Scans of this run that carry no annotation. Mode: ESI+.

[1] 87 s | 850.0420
104.1228 21
158.9565 19
204.0864 26
226.1073 23
233.1466 26
273.1911 27
342.0135 28
432.7193 21
465.0626 21
517.9117 24
536.7927 19
541.0546 23
550.7939 24
589.0073 18
602.9683 18
604.8001 23
617.4929 22
624.0352 21
640.3179 31
646.5905 18
654.7919 18
693.3472 23
709.4189 23
724.8986 22
731.2437 18
780.2210 24
783.0608 23
803.9179 26
807.9907 100
808.1617 25
808.9738 19
814.5428 27
825.5009 21
828.2610 18
830.0469 18
841.0904 19

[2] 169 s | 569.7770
124.0312 37
127.0894 45
152.0486 38
155.0801 67
186.9904 46
189.0822 100
199.1405 52
226.8762 41
251.0986 44
267.0461 46
267.1045 44
268.1288 41
286.1403 61
287.1387 38
287.1602 49
297.2456 42
306.1289 44
343.1283 42
343.1613 53
346.1801 45
353.2615 37
380.1848 39
390.6704 44
428.7097 39
430.7327 47
440.2443 53
456.1984 62
457.2043 39
460.5256 44
466.1969 58
502.1330 42
519.1203 39
535.2399 43
549.7168 42
560.7801 42
569.7771 78

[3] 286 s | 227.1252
77.9984 12
101.9500 10
103.0364 11
116.0482 8
120.0459 9
126.0428 9
127.9963 7
128.0475 11
130.0419 8
131.0389 9
143.0434 8
144.0532 11
152.0494 23
153.0521 16
154.0546 11
159.0681 10
164.9056 11
166.0768 9
170.0596 8
171.0577 9
172.0548 10
175.9696 6
178.0509 17
178.9805 9
179.0581 100
180.0652 42
181.0696 15
183.0885 10
193.9416 8
197.0727 12
198.0727 7
198.0938 10
207.0533 11
208.0670 9
211.0886 9
225.0653 9

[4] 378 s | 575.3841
112.0742 9
120.0784 9
121.0999 8
124.1463 10
137.9706 9
154.9076 9
159.0668 8
198.1917 8
209.1149 7
215.0695 8
249.1965 8
288.1963 100
289.1994 37
291.2072 10
303.2005 10
305.1037 7
305.8924 7
309.2355 9
332.9030 7
333.2186 12
343.9608 7
345.2302 7
362.7011 11
422.9749 7
433.0749 8
438.8106 10
460.2397 8
464.7668 8
465.1997 7
475.9494 10
479.2726 8
487.1070 7
491.1603 9
530.0146 8
552.0681 8
558.3254 9

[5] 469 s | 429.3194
85.0981 12
92.0562 13
101.0764 10
107.0476 13
124.0866 10
130.1598 10
133.0972 9
135.1136 11
149.0632 11
150.0575 9
159.0793 7
167.1467 10
169.0487 8
184.0731 11
194.1604 11
195.1033 12
198.0966 11
201.1156 7
210.9298 8
211.1088 7
225.1071 8
229.1272 8
236.1183 10
273.1549 13
278.2874 13
285.1804 9
288.1454 8
290.1329 10
311.2813 9
324.3255 66
325.3271 36
326.3311 9
327.1866 9
364.2929 7
427.2702 9
429.3184 100

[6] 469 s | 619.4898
72.0238 4
149.1336 3
169.2168 4
204.9222 3
223.0391 4
247.2048 4
255.8583 5
261.1571 4
263.1268 3
265.2462 4
279.1536 4
289.2567 4
291.2030 3
308.0866 3
309.1621 4
309.2425 4
317.1611 3
319.2251 8
319.7826 5
321.2048 6
321.2383 100
322.2085 4
322.2456 14
323.1827 6
323.2791 3
340.2512 4
341.1905 4
349.2339 6
366.2995 9
367.2943 3
373.3439 4
377.2563 5
379.1945 4
389.1357 4
475.3098 3
616.1747 4

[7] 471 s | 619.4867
79.0500 6
165.0946 7
165.1278 6
231.1295 6
276.1560 5
282.1606 5
285.1804 6
287.1677 5
293.1721 6
293.2076 12
293.2528 6
303.2178 6
304.2632 10
305.2653 6
311.2591 6
319.2332 14
320.2415 6
321.2046 6
321.2415 100
321.3141 6
322.2443 24
323.2755 7
333.0118 6
333.2404 6
341.2028 6
341.2638 11
344.2374 6
349.2397 9
350.2682 17
351.2730 6
379.1970 7
393.2007 7
402.1233 6
418.0549 7
527.2496 6
571.3594 5

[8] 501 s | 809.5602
97.0995 17
104.1046 13
140.0683 13
160.9174 13
164.9185 27
166.0616 13
173.0498 13
184.0743 50
198.2311 13
199.1642 13
224.0219 19
231.9766 15
254.0496 15
262.8981 14
276.1328 15
294.2077 14
321.2561 13
339.2875 16
354.0654 13
361.2833 15
367.9674 13
381.1080 15
390.0698 13
392.2910 14
437.1512 14
457.2343 15
459.0426 15
498.0926 13
500.1309 13
503.3723 15
604.5400 14
627.4467 13
663.2352 13
693.2691 13
806.5978 13
809.5604 100

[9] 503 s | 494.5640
109.0271 10
124.0866 12
142.9389 11
143.1196 11
149.0318 9
152.1615 14
191.0323 10
201.0058 11
201.1214 12
203.0571 9
215.1572 9
228.8868 10
235.0963 9
237.1520 11
239.1059 11
256.2688 10
264.1436 9
271.3185 12
274.1679 12
293.2088 11
296.3349 9
322.3508 10
346.3209 9
349.1046 8
355.2933 9
374.3050 9
384.3123 12
387.3265 9
398.3934 8
447.2961 10
449.3247 9
478.5379 10
490.7247 10
490.8788 10
491.3281 12
494.5609 100

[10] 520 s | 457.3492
95.0905 9
101.0686 9
107.0889 12
109.1039 13
121.1023 9
123.1187 9
143.0935 9
154.9919 9
165.0948 13
179.1221 8
199.0688 10
207.0363 9
209.0232 8
228.9981 8
257.3105 8
260.2395 8
281.0868 10
283.0966 9
289.6966 7
297.0986 8
301.1311 9
305.1527 11
331.3023 8
343.2206 8
343.3164 8
353.3541 8
391.3114 8
402.2633 11
411.2997 8
412.2153 10
412.3808 11
415.3125 9
444.1530 8
455.2729 9
455.3365 20
457.3502 100

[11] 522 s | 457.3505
81.0669 15
105.0294 11
105.0681 10
112.0468 11
115.0546 12
133.0329 12
135.1113 12
163.0703 19
178.1279 10
178.1650 12
179.1720 12
189.1220 13
190.1704 16
194.9894 9
204.1318 10
224.0972 9
226.1910 11
231.0267 15
238.1508 11
252.1422 12
259.0445 11
264.2791 11
286.0639 10
293.2154 12
296.2902 10
301.1377 9
305.2426 10
315.3194 15
344.2263 13
386.2748 13
408.8317 12
410.2960 10
445.1123 12
455.3148 12
455.4887 10
457.3472 100

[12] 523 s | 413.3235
53.9223 16
95.0857 14
97.0642 9
107.0497 10
107.0867 10
112.0447 8
115.0759 12
124.0888 8
133.1201 9
135.1160 9
144.0818 9
153.0554 16
173.1308 8
175.1085 9
175.1558 10
179.1055 11
181.1571 8
189.0591 10
190.9854 9
197.1326 9
201.1579 9
204.9990 12
213.1181 8
229.1513 9
268.1549 8
269.1844 11
271.1677 8
277.2174 10
298.2540 9
310.2743 8
323.2399 12
324.3308 9
353.1755 9
369.1730 9
394.3506 8
413.3242 100

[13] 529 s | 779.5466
133.0824 8
137.0824 7
142.9506 7
144.0651 13
146.9839 8
184.0757 9
218.1354 10
238.1108 8
263.1267 8
286.3026 8
292.9941 9
312.0557 7
349.2694 8
353.1306 8
363.2919 8
368.1157 9
373.3515 8
377.2608 10
387.1852 9
406.2914 7
415.3281 7
422.2577 8
436.2828 9
437.2878 7
449.3260 9
453.2810 8
475.2817 9
513.1455 7
539.5389 10
560.4833 8
577.5338 7
598.4859 7
731.5121 8
776.5272 7
777.5243 9
779.5462 100

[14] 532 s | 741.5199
95.0885 15
120.9653 35
164.0077 60
165.0082 14
180.1151 14
206.2017 16
247.2047 16
265.2564 18
266.2539 14
282.2807 15
335.2245 14
351.2132 14
355.2442 18
368.3333 19
369.2913 16
373.3054 14
375.1627 17
377.2991 15
379.0769 18
382.3115 16
383.2643 17
384.2378 15
397.1600 17
414.3119 16
421.2638 16
427.2495 14
482.3453 19
577.5168 25
578.5126 22
599.5038 42
600.5048 56
603.5344 100
604.5434 23
697.4747 43
698.4794 25
741.5266 21

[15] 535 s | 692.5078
121.0978 14
164.9286 13
177.0894 15
179.0018 15
184.0738 30
190.1951 13
286.9590 19
311.1015 14
313.2333 14
336.2372 13
339.1411 15
347.2127 14
357.2301 15
361.2263 13
362.2721 18
369.2991 16
375.2822 17
377.2771 15
378.3188 14
379.2086 13
379.2744 15
392.2868 15
404.2947 13
407.2096 15
421.2597 13
460.4189 15
502.8994 15
536.9611 14
550.4793 16
551.4980 100
552.5066 19
626.4807 16
630.4127 16
684.9874 13
689.2946 15
692.5012 89

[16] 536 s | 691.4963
133.0850 7
137.1384 4
139.0242 4
184.0737 11
239.2372 9
256.2719 4
282.2798 8
297.7017 4
313.2861 7
335.2266 4
335.2548 5
349.2419 6
351.2491 4
364.9573 4
365.1813 4
368.2189 4
372.3000 4
375.2906 4
377.2709 5
377.3036 6
390.3098 6
391.2858 4
413.3053 4
551.0132 4
551.5016 19
552.5081 17
553.5002 7
575.5018 8
577.5215 100
577.5974 5
578.5218 36
578.6033 4
591.5344 6
603.5353 5
604.5485 5
691.4961 53

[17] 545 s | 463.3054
124.0843 19
134.1012 16
137.0894 18
140.0718 19
141.1291 17
149.1239 14
166.0999 23
190.1485 20
197.0823 20
199.0500 16
205.1185 16
208.1330 17
213.1557 17
221.0457 16
221.1139 15
227.1876 14
235.2028 18
239.1549 15
247.1016 18
247.1235 15
265.1491 18
275.2714 21
317.2106 16
333.1642 14
343.1282 17
351.1783 34
352.1862 16
355.3342 19
355.4354 16
373.2965 21
415.2927 20
419.3077 17
437.2755 18
461.3259 39
461.3662 32
463.3015 100

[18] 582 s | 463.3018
83.0512 11
95.0884 15
107.0825 13
124.0842 11
125.0982 16
139.1113 16
142.0607 11
148.0842 10
156.9577 10
193.0842 12
199.0769 11
201.0872 10
209.1550 13
211.0897 10
213.1148 10
225.1636 12
231.1384 12
232.1640 12
242.2065 10
248.8669 12
259.1434 10
270.2367 10
281.1429 13
320.3192 10
330.2062 11
351.1743 13
373.2668 10
416.3633 11
424.4394 14
445.3929 13
447.3248 11
460.3971 10
461.2761 21
461.3587 34
461.4043 12
463.3048 100

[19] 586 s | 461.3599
97.0993 12
98.9811 16
107.0846 11
109.1058 11
113.0632 14
114.0758 15
119.0827 14
123.1152 12
145.1023 14
147.0797 16
149.0218 12
158.1029 12
167.0901 12
172.1199 14
180.1097 12
181.0901 16
205.1611 14
207.1361 13
221.1488 11
232.8672 13
233.1464 11
257.2207 14
263.1620 12
286.0738 15
302.2872 14
310.2953 16
314.2188 12
326.3096 11
347.1828 12
356.3501 13
371.3261 19
417.3694 22
418.3340 13
459.3737 41
459.4977 12
461.3599 100

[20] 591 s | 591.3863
124.0897 8
131.0934 9
132.0967 7
136.0833 7
149.1321 7
169.1933 7
177.0998 9
184.1075 8
187.1423 8
204.1316 9
209.1133 8
212.0887 8
226.2206 8
247.2408 8
248.1805 9
251.0195 9
256.2046 8
262.1825 8
267.0684 7
269.1090 8
282.2971 8
298.2810 11
307.1344 10
310.3054 8
321.2625 10
324.2730 8
324.3339 8
381.3323 8
478.2496 9
479.2625 26
480.2627 10
545.4196 10
588.4703 8
588.5299 13
589.4344 29
591.3848 100

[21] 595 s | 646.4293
101.0764 14
123.1119 9
134.0758 12
144.8822 9
162.1299 9
172.1043 11
184.0796 10
209.1493 10
213.1149 10
223.0944 19
231.1717 10
250.0977 10
251.1236 10
260.1301 9
262.1430 26
263.1460 9
264.1627 10
265.1102 9
266.1890 9
280.1556 22
311.2065 9
321.2307 12
354.2557 15
471.1046 9
483.3657 10
487.2866 9
487.3305 9
532.2728 9
586.4003 23
587.4083 12
590.4141 11
604.4478 9
631.6253 11
643.5597 13
644.4119 33
646.4296 100

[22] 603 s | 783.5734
184.0753 31
246.2928 3
301.1383 6
389.2022 3
389.3408 10
390.3456 5
391.2823 76
392.2870 21
393.2947 43
393.3536 5
394.3030 8
395.3043 5
399.3299 3
413.2676 100
414.2720 29
415.2710 11
416.2708 3
599.5074 3
723.4827 4
781.3705 4
781.4592 3
783.5660 4

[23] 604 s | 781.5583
279.1549 4
301.1482 9
389.3384 12
390.3444 5
391.2819 84
392.2846 18
393.2986 17
413.2657 100
413.3278 4
414.2686 36
415.2674 4
415.3183 3
454.2974 4

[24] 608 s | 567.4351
97.0269 7
97.0641 9
107.0825 6
111.0935 6
121.0999 6
122.0665 6
124.1095 10
134.1057 7
147.1150 8
153.1264 10
168.0473 6
174.1287 9
175.1107 14
202.1224 46
203.1259 9
204.1431 6
220.1335 16
221.1162 14
230.1173 18
230.9239 7
248.1282 100
249.1320 12
250.1274 8
262.2541 6
265.2694 11
266.1390 42
267.1422 25
282.2811 9
425.3983 22
426.4008 9
427.4096 7
519.3917 7
534.4349 7
564.6133 8
565.3665 7
565.4506 7

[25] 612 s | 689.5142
128.1064 9
135.1203 9
176.1013 9
216.8395 8
227.1185 9
252.1328 8
253.1404 9
254.1471 10
257.2462 10
264.2595 10
297.1356 9
299.1538 9
312.1573 10
338.3379 9
353.2798 9
375.2587 8
375.3126 9
386.3562 9
390.2811 8
404.1823 8
409.3339 9
413.2641 20
436.2365 8
443.3481 10
449.3703 12
486.3741 10
513.3478 8
521.3839 8
549.4913 16
550.4879 23
551.5021 34
552.5033 9
560.5064 10
577.3564 20
640.0154 9
689.5156 100

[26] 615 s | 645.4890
97.0994 11
119.0849 11
123.1207 11
124.0872 17
133.0833 10
150.0647 10
167.0567 10
179.0921 8
193.1313 8
201.1127 10
203.1758 10
211.1636 10
211.2127 10
212.0947 10
221.1520 9
247.1640 9
249.1116 9
276.1601 20
285.3112 10
289.1922 8
292.2323 9
293.2288 10
331.2981 9
343.3051 8
346.2649 8
380.3395 9
389.1864 10
389.3408 11
390.3362 9
391.2833 8
421.3574 9
482.7994 10
512.3666 8
642.5045 11
643.2759 10
645.4908 100

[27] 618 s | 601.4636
88.0386 6
97.0993 6
123.1207 9
132.1013 6
133.0626 6
135.0419 7
148.0791 6
151.0891 6
151.1208 7
153.1239 7
161.0609 6
164.0820 6
169.1054 7
197.0124 6
225.2232 6
227.0526 10
231.1322 6
243.0684 6
248.2401 6
264.1722 6
283.0859 7
285.1935 7
292.1268 7
313.2786 6
342.3072 6
369.2833 6
375.2933 6
391.3538 6
433.3624 7
472.3477 6
509.4011 6
517.3955 7
539.3999 8
599.4315 8
599.5057 6
601.4642 100

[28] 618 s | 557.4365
101.0683 4
101.0923 5
124.0869 8
135.1204 4
149.0994 4
152.0851 4
157.0972 4
171.1406 4
187.9620 4
191.0786 5
195.0808 4
229.0999 4
235.2025 4
264.8058 3
276.1557 4
277.1409 4
283.3067 4
293.2048 5
299.2210 4
303.1656 4
317.2811 4
358.1271 4
377.3100 5
389.3470 4
398.7379 6
410.4445 4
457.4375 4
505.2239 5
512.4114 4
554.5596 4
555.4004 6
555.4426 4
555.5197 5
555.5638 4
555.8477 4
557.4409 100

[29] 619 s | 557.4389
89.0580 5
95.0865 4
96.0854 5
101.0703 5
124.0889 5
135.0789 5
141.0886 5
149.1359 8
151.0989 5
154.0921 4
170.1150 4
205.0813 5
206.9730 5
210.0730 4
213.1278 4
221.0484 4
231.1323 5
233.0947 5
278.2308 4
279.9143 5
281.1295 4
283.2797 4
297.1699 4
317.2493 5
337.9192 4
375.3549 4
387.3610 4
471.9504 4
488.9333 5
492.4382 5
499.4101 5
544.9634 4
555.2958 5
555.4274 7
555.5244 4
557.4390 100

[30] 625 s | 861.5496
237.1149 5
415.1772 100
416.1812 21
416.2236 6
417.1770 7
433.1900 6
471.2383 59
472.2368 30
473.2417 8
480.4087 5
481.3372 5
526.3093 6
527.2982 70
528.3055 30
529.3082 9
563.2238 18
564.2378 12
581.2352 38
582.2450 18
583.2418 6
583.3489 13
619.2904 21
620.3007 7
622.3077 6
637.3007 15
638.3019 19
675.3503 14
676.3544 18
677.3558 6
694.3729 10
725.5509 7
731.4146 10
732.4189 6
787.4751 6
843.5269 5
859.5310 5

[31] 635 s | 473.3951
93.0698 21
111.1124 20
113.0632 16
116.0534 21
118.0481 20
133.1017 17
137.1289 16
139.0935 15
147.0821 16
155.1402 15
163.9904 15
164.9949 17
170.1488 14
172.1180 41
173.1185 17
180.9992 21
226.1819 15
249.2277 18
253.0930 17
267.2115 17
335.3372 17
349.1784 15
373.3168 16
409.3662 15
413.3737 16
413.4747 18
425.3491 22
427.3192 17
429.3894 17
430.3351 17
431.4010 16
458.3310 16
471.1028 16
471.3772 39
471.4584 17
473.3945 100

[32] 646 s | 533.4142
95.0632 30
96.0464 29
109.1036 28
124.0838 29
125.0959 30
131.0843 28
133.1016 26
136.0903 27
142.0583 28
147.1157 28
153.0673 28
166.9179 28
182.0730 29
215.1071 31
216.1404 32
225.0680 27
233.1371 30
239.0317 28
240.2317 27
249.2194 27
265.1779 29
284.2859 45
304.1666 42
314.2116 29
327.1573 27
337.2142 29
375.2201 27
415.3196 28
487.4221 38
488.4409 27
520.5425 29
530.4225 29
531.3510 44
531.3975 52
531.4400 100
531.4734 29

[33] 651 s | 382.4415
93.0698 15
94.0735 16
100.1095 17
106.0647 12
108.0867 13
109.1017 15
127.0490 14
130.0487 11
130.1575 15
139.1077 11
147.0797 13
149.1287 19
150.1086 15
153.0945 12
158.1905 14
160.1114 12
165.0894 12
174.0945 12
187.1181 10
214.2494 30
215.2538 11
219.2096 11
221.0513 11
228.1684 14
228.2254 11
257.2113 11
283.2736 14
288.2399 12
299.3019 11
317.2885 11
335.3192 12
340.3611 11
347.2645 13
363.3071 11
378.2299 11
382.4419 100

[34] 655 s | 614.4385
100.0836 6
133.0972 6
135.1147 6
139.1147 6
143.1123 5
161.1393 5
176.1201 5
190.0251 5
192.1740 5
201.1861 5
207.1248 5
223.1190 5
237.1242 6
253.1058 6
264.9032 6
265.2753 6
277.2173 5
292.3039 5
296.2955 5
390.1881 8
391.3228 5
405.4025 6
441.3293 6
459.3702 5
491.2924 5
502.3112 23
502.5027 5
503.3201 13
515.3995 6
517.3057 5
539.3959 5
612.3782 6
612.4620 6
612.5267 6
612.5755 6
614.4384 100

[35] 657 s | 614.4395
135.0120 16
135.1136 15
135.1414 14
147.1232 16
150.1043 16
163.1541 14
175.0926 14
176.1279 15
177.1080 16
188.1718 13
189.0481 13
208.0297 15
229.1422 15
239.0873 17
258.1782 13
270.2127 17
276.1526 14
285.2274 14
288.0239 15
296.1396 15
308.2715 17
309.1900 13
341.3263 21
345.2486 14
347.1941 14
355.0682 26
375.2513 15
390.1853 19
502.3140 31
503.3210 16
542.4702 15
555.4968 17
565.4697 23
602.2216 16
611.4506 20
614.4372 100

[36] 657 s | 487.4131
104.9927 11
111.1166 10
115.0546 10
119.0806 12
121.0671 11
121.1046 11
124.0887 13
126.0785 11
133.1040 10
137.1349 12
139.1546 12
159.1219 10
179.1135 13
187.0963 12
191.1391 11
194.1659 12
204.1063 11
214.1668 11
217.1940 10
230.1122 13
245.1557 11
262.2697 11
301.1480 10
327.2189 10
333.3674 14
340.3245 12
395.3834 10
397.3664 12
423.3102 10
429.1828 10
443.3530 10
443.4086 11
450.4289 11
483.5336 12
485.3915 22
487.4118 100

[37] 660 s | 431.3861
81.0668 38
85.0631 43
111.0788 33
123.1140 42
124.0842 45
136.0856 41
141.1311 36
147.1244 57
149.1213 38
162.0994 40
176.9675 43
181.1542 36
189.0725 35
234.1246 46
235.1598 34
273.0954 43
301.1166 32
316.1985 34
332.2936 51
335.0495 41
346.2351 52
347.2122 49
368.1725 38
373.2193 38
375.3471 49
385.3292 47
387.1575 43
387.2826 37
387.3231 35
387.3570 100
388.2260 35
413.3936 51
429.2834 38
429.3192 33
429.3599 41
429.4500 35

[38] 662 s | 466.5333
85.1015 11
92.0579 10
101.0722 10
107.0885 10
109.0973 9
141.1251 9
163.1486 11
172.1092 10
175.1449 11
176.1565 9
198.0458 10
209.9921 10
214.1721 11
219.1725 10
222.1548 12
235.2449 12
249.1488 11
256.2578 12
265.2100 10
279.1797 9
284.2884 9
319.3021 10
326.3123 11
360.2174 9
371.1685 16
377.3095 9
379.3393 10
409.4218 10
418.4239 10
420.5165 11
421.2301 10
432.3586 10
436.4020 9
445.4007 12
461.9203 9
466.5294 100

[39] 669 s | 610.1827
91.0520 31
121.0212 20
124.0865 17
139.1100 15
153.1387 16
157.1198 16
163.1008 15
190.9030 16
221.0820 32
221.1254 16
235.2455 15
239.0958 26
241.0923 16
266.9985 24
279.1635 17
281.0545 32
285.0135 43
288.2432 16
299.0698 15
300.0623 16
312.0066 17
317.2070 17
338.2704 15
339.3168 15
346.0062 16
355.0685 100
371.1386 18
400.9795 53
404.3665 16
405.2984 16
408.2651 16
418.9995 26
423.3838 15
543.4799 15
545.5068 18
607.4131 17

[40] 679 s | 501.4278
84.9330 17
98.1048 17
101.0724 14
118.0870 16
121.1042 13
123.0876 13
123.1141 15
124.0842 15
133.1006 15
143.0837 13
144.1413 13
150.1377 16
151.0573 14
163.1133 13
165.1685 14
178.0906 13
214.1783 13
220.8948 14
225.0771 13
228.2042 16
242.2165 18
270.2419 14
286.3159 13
289.2800 13
298.2687 25
305.0930 14
308.2107 14
327.2941 13
331.2944 13
337.1888 14
384.7248 13
457.4106 21
467.4572 13
498.4547 14
499.4018 15
501.4273 100

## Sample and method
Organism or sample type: Pseudomonas aeruginosa
Mass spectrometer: maXis
Study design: Pseudomonas aeruginosa strains were grown as cultures with or without bicarbonate, and the agar medium was sampled at positions through its depth and width (3D sectioning) for metabolomics. The design compares several strains (PAO1, PA14, and two cystic fibrosis isolates) with and without bicarbonate, along with medium controls.
Sample: treatment: bicarbonate; strain: PA14
Project: Bicarbonate and Pseudomonas 3D
